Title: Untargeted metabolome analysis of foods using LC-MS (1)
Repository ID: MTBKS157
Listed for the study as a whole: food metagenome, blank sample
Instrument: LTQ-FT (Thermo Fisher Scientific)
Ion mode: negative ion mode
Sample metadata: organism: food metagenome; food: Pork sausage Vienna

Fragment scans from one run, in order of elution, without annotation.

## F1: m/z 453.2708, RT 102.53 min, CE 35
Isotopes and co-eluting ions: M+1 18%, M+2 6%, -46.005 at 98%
strong (>30%): 407.3127 408.3497
medium (5-30%): 435.1849

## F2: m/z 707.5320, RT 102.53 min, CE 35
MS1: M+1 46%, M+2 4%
strong (>30%): 299.3273 688.8923 689.7559
medium (5-30%): 644.8986 661.4058 663.1547 671.2547
weak (<5%): 569.5582 653.5358 687.9008

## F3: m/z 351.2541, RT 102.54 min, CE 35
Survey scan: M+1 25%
strong (>30%): 279.2593

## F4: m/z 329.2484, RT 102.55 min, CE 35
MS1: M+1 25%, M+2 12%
strong (>30%): 285.2366 311.3419
medium (5-30%): 231.1435 313.2350
weak (<5%): 293.3158

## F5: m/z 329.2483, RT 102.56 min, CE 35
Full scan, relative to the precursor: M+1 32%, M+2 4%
strong (>30%): 285.2326 311.3568
medium (5-30%): 231.1796
weak (<5%): 313.2683

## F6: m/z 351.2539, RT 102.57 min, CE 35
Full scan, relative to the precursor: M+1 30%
strong (>30%): 257.1853 307.3058 333.3035
medium (5-30%): 183.1058 255.2995 269.8139 271.1598 283.2618 289.1978 314.1160 315.0684 316.0311 323.8653 331.3412

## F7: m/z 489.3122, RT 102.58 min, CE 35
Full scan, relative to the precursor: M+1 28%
strong (>30%): 471.3943
medium (5-30%): 241.1025 454.2368

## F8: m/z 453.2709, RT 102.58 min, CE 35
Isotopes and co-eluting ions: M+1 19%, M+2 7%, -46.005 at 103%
strong (>30%): 407.3586 408.3417
medium (5-30%): 435.2238
weak (<5%): 200.8997 436.2473

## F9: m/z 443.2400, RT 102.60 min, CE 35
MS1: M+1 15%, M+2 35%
strong (>30%): 387.4786 389.2468 407.3360
medium (5-30%): 179.1096 259.1508 293.1863 384.3563 396.3321 398.4162 401.2018 415.3791 416.9856 425.4621 428.2970

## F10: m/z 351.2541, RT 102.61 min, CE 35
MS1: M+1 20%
strong (>30%): 279.2158

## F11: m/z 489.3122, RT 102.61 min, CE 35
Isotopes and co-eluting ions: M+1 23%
strong (>30%): 471.4496
medium (5-30%): 241.1198 454.2202

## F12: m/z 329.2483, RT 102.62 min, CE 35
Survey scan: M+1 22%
strong (>30%): 285.3065 311.2213
medium (5-30%): 231.1392

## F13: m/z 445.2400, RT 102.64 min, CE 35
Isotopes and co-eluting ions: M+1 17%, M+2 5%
strong (>30%): 401.4793 427.4240
medium (5-30%): 407.4421 409.3524 426.3344
weak (<5%): 387.4318

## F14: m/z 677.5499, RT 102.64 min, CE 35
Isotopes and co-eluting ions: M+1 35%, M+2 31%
strong (>30%): 615.6804 659.4575
medium (5-30%): 384.8990 395.2955 441.3939 592.2586 614.0275 619.4245 623.4556 631.2159 633.5979 639.4651 640.9733 641.6552

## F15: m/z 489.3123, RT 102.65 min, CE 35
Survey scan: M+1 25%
strong (>30%): 454.2755 471.3610
medium (5-30%): 241.1072 243.1047

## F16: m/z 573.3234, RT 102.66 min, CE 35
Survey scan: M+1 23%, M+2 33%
strong (>30%): 519.4553

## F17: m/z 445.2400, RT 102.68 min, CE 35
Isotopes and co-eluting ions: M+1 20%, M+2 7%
strong (>30%): 383.4528 401.4698 427.3219
medium (5-30%): 353.1736 388.4301 399.1058 407.4367 408.3132 409.4041 426.2959
weak (<5%): 233.0331 389.4659

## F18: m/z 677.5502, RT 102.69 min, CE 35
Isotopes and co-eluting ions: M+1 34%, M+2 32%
strong (>30%): 615.6434 633.6215 659.4948 660.6778
medium (5-30%): 269.1791 398.2688 406.0865 507.4003 561.3934 571.6641 613.1384 623.6187 631.0150 641.0353

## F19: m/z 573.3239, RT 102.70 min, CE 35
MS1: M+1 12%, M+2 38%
strong (>30%): 519.4326

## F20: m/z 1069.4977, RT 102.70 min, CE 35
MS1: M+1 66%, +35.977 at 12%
strong (>30%): 371.1838 519.5156 701.4340 712.9386 812.6005 874.7070 875.6403 1033.2839 1051.1884
medium (5-30%): 672.8009 907.1284 1009.2573 1025.7238 1034.9001

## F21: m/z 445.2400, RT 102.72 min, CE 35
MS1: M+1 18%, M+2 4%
strong (>30%): 383.3789 401.4777 427.4331
medium (5-30%): 353.3373 371.2155 387.4049 389.3983 399.0005 407.1565 408.2381 409.2607 417.3831 426.3399 430.1239

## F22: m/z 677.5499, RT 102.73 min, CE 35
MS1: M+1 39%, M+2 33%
strong (>30%): 641.3430 659.3143
medium (5-30%): 333.2187 429.3499 457.2964 593.4068 605.6668 613.8659 615.5128 619.2779 623.1376 631.3934 633.8196 660.8683

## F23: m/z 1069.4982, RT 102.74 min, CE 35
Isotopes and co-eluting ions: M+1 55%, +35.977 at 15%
strong (>30%): 875.3345
medium (5-30%): 611.3319 681.1761 713.6039 747.5585 923.3414 929.2557 941.1630 1025.1520 1032.4805 1051.6394
weak (<5%): 721.4753 994.8981 1041.5100

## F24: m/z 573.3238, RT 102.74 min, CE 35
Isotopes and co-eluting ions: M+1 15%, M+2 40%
strong (>30%): 519.4553

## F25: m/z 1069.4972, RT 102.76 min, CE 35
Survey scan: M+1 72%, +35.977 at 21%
strong (>30%): 519.2328 712.5295 713.4858 874.4153 875.4965 954.9310 996.3236
medium (5-30%): 355.3276 707.5094 764.6123 790.0302 860.4176 1024.3711 1032.7405

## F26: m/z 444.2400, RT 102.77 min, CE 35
strong (>30%): 353.2587 355.3850 380.1801 389.3586 399.2944 400.3654 408.3563 409.2534 425.2376 426.3718
medium (5-30%): 164.8660 376.2275 396.3943 398.0226

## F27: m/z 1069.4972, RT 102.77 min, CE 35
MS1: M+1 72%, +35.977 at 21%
strong (>30%): 876.5096
medium (5-30%): 707.8726 830.1719 875.5503 898.6544 965.8994 994.2511 996.2249 1012.9757 1023.6714 1025.8687 1032.5831 1034.6135 1053.0848

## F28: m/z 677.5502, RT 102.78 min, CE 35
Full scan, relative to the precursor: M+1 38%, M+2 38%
strong (>30%): 607.8541 615.7632 634.1126 634.7958 659.7867 661.5471
medium (5-30%): 383.1037 531.4009 541.1732 616.7778 618.6953 631.8008 648.0894 660.6544

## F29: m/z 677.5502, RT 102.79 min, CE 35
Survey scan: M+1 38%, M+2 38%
strong (>30%): 625.4206 642.9769 660.9339 661.7369
medium (5-30%): 364.4205 377.1285 591.1306 598.5320 605.3746 616.6522 634.8184 635.6346 643.7956 662.5499

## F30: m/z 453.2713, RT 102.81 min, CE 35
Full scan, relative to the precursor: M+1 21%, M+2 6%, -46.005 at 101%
strong (>30%): 407.3199
weak (<5%): 435.0748
